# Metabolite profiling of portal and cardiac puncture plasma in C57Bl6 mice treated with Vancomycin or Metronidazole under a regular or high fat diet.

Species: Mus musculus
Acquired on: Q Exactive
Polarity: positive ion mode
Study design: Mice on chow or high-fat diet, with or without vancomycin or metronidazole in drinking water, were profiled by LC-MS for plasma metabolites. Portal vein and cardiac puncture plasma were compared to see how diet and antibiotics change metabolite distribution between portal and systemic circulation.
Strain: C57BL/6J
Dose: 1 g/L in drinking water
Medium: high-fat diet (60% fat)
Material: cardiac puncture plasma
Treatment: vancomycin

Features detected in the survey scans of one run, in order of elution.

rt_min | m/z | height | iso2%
2.98 | 115.038 | 1.7e5 | -
2.99 | 99.043 | 3.0e5 | -
2.99 | 79.021 | 3.5e5 | -
3.00 | 131.117 | 5.0e5 | -
3.00 | 262.036 | 1.8e5 | -
3.00 | 179.127 | 3.9e5 | -
3.01 | 74.096 | 5.7e5 | -
3.02 | 117.054 | 4.9e5 | -
3.02 | 133.049 | 3.2e5 | -
3.03 | 131.117 | 6.6e5 | -
3.04 | 91.021 | 3.1e5 | -
3.04 | 114.037 | 6.1e5 | -
3.04 | 144.981 | 3.1e5 | -
3.04 | 146.979 | 2.4e5 | -
3.04 | 154.060 | 1.9e5 | -
3.04 | 194.101 | 1.8e5 | -
3.05 | 128.045 | 4.8e5 | -
3.05 | 86.096 | 4.6e5 | -
3.05 | 81.033 | 2.7e5 | -
3.06 | 203.076 | 5.6e5 | -
3.06 | 160.132 | 2.8e5 | -
3.09 | 347.121 | 1.4e6 | -
3.09 | 76.383 | 2.7e5 | -
3.10 | 74.096 | 5.8e5 | -
3.10 | 97.039 | 3.1e5 | -
3.11 | 114.037 | 5.2e5 | -
3.12 | 114.037 | 5.9e5 | -
3.12 | 246.078 | 4.0e5 | -
3.13 | 171.050 | 2.9e5 | -
3.15 | 212.163 | 7.0e5 | -
3.15 | 156.039 | 2.7e5 | -
3.16 | 111.055 | 7.4e5 | -
3.16 | 76.384 | 2.9e5 | -
3.17 | 251.101 | 5.1e5 | -
3.17 | 194.047 | 1.7e5 | -
3.17 | 74.096 | 6.0e5 | -
3.19 | 269.184 | 2.0e6 | 2
3.19 | 131.117 | 9.5e5 | -
3.19 | 76.272 | 8.6e5 | -
3.19 | 76.383 | 3.3e5 | -
3.19 | 76.382 | 2.3e5 | -
3.19 | 111.055 | 6.1e5 | -
3.19 | 686.524 | 2.3e5 | -
3.20 | 76.271 | 6.6e5 | -
3.20 | 686.510 | 2.6e5 | -
3.21 | 76.272 | 9.8e5 | -
3.21 | 287.214 | 5.9e5 | -
3.22 | 688.469 | 2.6e6 | -
3.22 | 669.456 | 2.3e5 | -
3.23 | 512.413 | 1.8e5 | -
3.23 | 76.272 | 1.1e6 | -
3.23 | 731.521 | 9.1e5 | 10
3.23 | 708.445 | 7.7e5 | 11
3.23 | 668.453 | 5.9e5 | -
3.23 | 689.472 | 4.8e5 | -
3.23 | 76.384 | 4.1e5 | -
3.24 | 331.268 | 3.7e5 | -
3.24 | 111.055 | 3.6e5 | -
3.25 | 291.168 | 2.4e6 | -
3.25 | 131.117 | 7.6e5 | -
3.25 | 223.152 | 6.2e5 | -
3.26 | 146.080 | 3.3e5 | -
3.27 | 124.086 | 6.9e5 | -
3.29 | 144.981 | 5.6e5 | 47
3.29 | 74.351 | 2.6e5 | -
3.30 | 74.350 | 3.5e5 | -
3.30 | 74.350 | 2.0e5 | -
3.33 | 632.166 | 2.7e6 | 10
3.33 | 614.176 | 1.3e6 | -
3.33 | 654.147 | 5.9e5 | -
3.33 | 74.351 | 4.5e5 | -
3.33 | 668.182 | 2.9e5 | -
3.33 | 630.171 | 2.1e5 | -
3.33 | 646.144 | 1.7e5 | -
3.34 | 667.179 | 8.1e5 | -
3.34 | 657.198 | 6.0e5 | -
3.34 | 619.158 | 3.9e5 | 13
3.34 | 673.176 | 3.6e5 | -
3.34 | 655.152 | 2.1e5 | -
3.35 | 684.137 | 6.0e5 | -
3.35 | 665.164 | 5.7e5 | -
3.35 | 611.245 | 4.9e5 | -
3.35 | 74.351 | 4.7e5 | -
3.35 | 649.168 | 3.5e5 | 11
3.35 | 648.160 | 2.3e5 | -
3.35 | 74.350 | 2.5e5 | -
3.36 | 114.091 | 3.1e5 | -
3.36 | 702.128 | 2.1e5 | -
3.36 | 678.170 | 1.8e5 | -
3.36 | 612.248 | 1.8e5 | -
3.37 | 654.126 | 3.5e5 | -
3.37 | 656.125 | 1.8e5 | -
3.39 | 686.135 | 2.1e5 | -
3.40 | 199.143 | 1.0e6 | -
3.41 | 700.132 | 5.6e5 | -
3.41 | 74.351 | 4.6e5 | -
3.41 | 652.148 | 2.1e6 | -
3.41 | 672.175 | 1.5e6 | -
3.41 | 685.168 | 8.7e5 | -
3.41 | 631.157 | 5.4e5 | -
3.41 | 775.216 | 2.1e5 | -
3.42 | 701.136 | 2.6e5 | -
3.42 | 114.091 | 5.4e5 | -
3.42 | 670.141 | 4.2e5 | -
3.42 | 774.213 | 4.0e5 | -
3.43 | 668.142 | 1.8e6 | -
3.43 | 686.171 | 4.1e5 | -
3.43 | 651.138 | 3.8e5 | -
3.43 | 687.166 | 3.7e5 | -
3.43 | 74.060 | 2.0e5 | -
3.44 | 165.111 | 4.3e5 | -
3.47 | 74.351 | 2.8e5 | -
3.48 | 674.129 | 2.1e5 | -
3.49 | 667.135 | 1.9e6 | -
3.49 | 666.126 | 5.5e5 | -
3.49 | 697.205 | 3.5e5 | -
3.49 | 702.103 | 1.9e5 | -
3.50 | 704.137 | 2.2e5 | -
3.51 | 159.050 | 2.9e6 | -
3.51 | 144.981 | 5.0e5 | -
3.51 | 650.131 | 3.5e5 | -
3.51 | 705.131 | 3.4e5 | 17
3.52 | 703.134 | 5.1e5 | -
3.52 | 669.130 | 4.7e5 | -
3.55 | 281.194 | 1.9e5 | -
3.55 | 208.063 | 2.8e5 | -
3.55 | 114.054 | 1.9e5 | -
3.56 | 223.987 | 3.3e5 | -
3.59 | 123.054 | 7.0e5 | -
3.61 | 231.071 | 2.2e6 | -
3.61 | 211.188 | 9.9e5 | -
3.61 | 156.039 | 3.9e5 | -
3.61 | 211.070 | 2.0e5 | -
3.64 | 181.032 | 2.6e5 | -
3.64 | 116.045 | 1.5e6 | -
3.65 | 188.065 | 1.2e6 | -
3.65 | 199.045 | 3.6e5 | -
3.65 | 121.067 | 3.4e5 | -
3.66 | 74.096 | 5.8e5 | -
3.68 | 123.050 | 3.2e5 | -
3.69 | 144.981 | 3.5e5 | -
3.69 | 111.020 | 1.7e5 | -
3.69 | 226.142 | 1.7e5 | -
3.69 | 74.096 | 6.3e5 | -
3.69 | 176.037 | 4.8e5 | -
3.69 | 216.122 | 1.8e5 | -
3.70 | 247.091 | 9.3e5 | -
3.70 | 240.034 | 4.2e5 | -
3.70 | 208.097 | 2.9e5 | -
3.70 | 309.149 | 2.7e5 | -
3.70 | 310.145 | 4.6e5 | -
3.70 | 308.129 | 3.2e5 | -
3.70 | 251.076 | 2.8e5 | -
3.70 | 137.045 | 2.5e5 | -
3.70 | 413.121 | 2.3e5 | -
3.70 | 307.133 | 1.8e5 | -
3.71 | 123.050 | 4.1e5 | -
3.72 | 147.075 | 1.0e6 | -
3.72 | 115.050 | 5.3e5 | -
3.72 | 529.356 | 3.2e5 | -
3.73 | 414.118 | 2.9e5 | -
3.73 | 192.090 | 2.8e5 | -
3.74 | 250.986 | 3.4e5 | -
3.74 | 726.141 | 3.1e5 | -
3.74 | 313.089 | 6.7e5 | -
3.74 | 193.087 | 1.0e6 | -
3.74 | 74.096 | 6.0e5 | -
3.74 | 209.117 | 3.9e5 | -
3.75 | 210.113 | 1.4e6 | -
3.75 | 129.065 | 9.3e5 | -
3.75 | 199.107 | 1.8e5 | -
3.77 | 74.096 | 6.3e5 | -
3.78 | 123.050 | 3.4e5 | -
3.78 | 185.127 | 4.1e5 | -
3.78 | 154.043 | 5.6e5 | -
3.79 | 314.085 | 1.4e6 | -
3.80 | 130.049 | 8.9e5 | -
3.80 | 74.096 | 6.4e5 | -
3.81 | 144.981 | 5.7e5 | -
3.81 | 146.979 | 2.5e5 | -
3.82 | 209.137 | 7.6e5 | -
3.82 | 123.050 | 2.2e5 | -
3.83 | 162.075 | 2.0e5 | -
3.83 | 556.438 | 1.9e5 | -
3.83 | 687.467 | 2.0e5 | -
3.85 | 74.096 | 7.1e5 | -
3.85 | 152.099 | 2.4e5 | -
3.85 | 132.065 | 2.0e5 | -
3.85 | 369.349 | 3.9e5 | -
3.86 | 168.122 | 7.7e5 | -
3.86 | 89.059 | 2.4e5 | -
3.88 | 248.111 | 2.5e5 | -
3.88 | 230.101 | 3.6e5 | -
3.89 | 175.086 | 3.0e5 | -
3.89 | 133.085 | 2.6e5 | -
3.91 | 731.174 | 2.0e5 | -
3.93 | 86.059 | 1.9e5 | -
3.95 | 480.275 | 8.9e5 | -
3.95 | 498.285 | 9.7e5 | -
3.95 | 738.527 | 1.9e5 | -
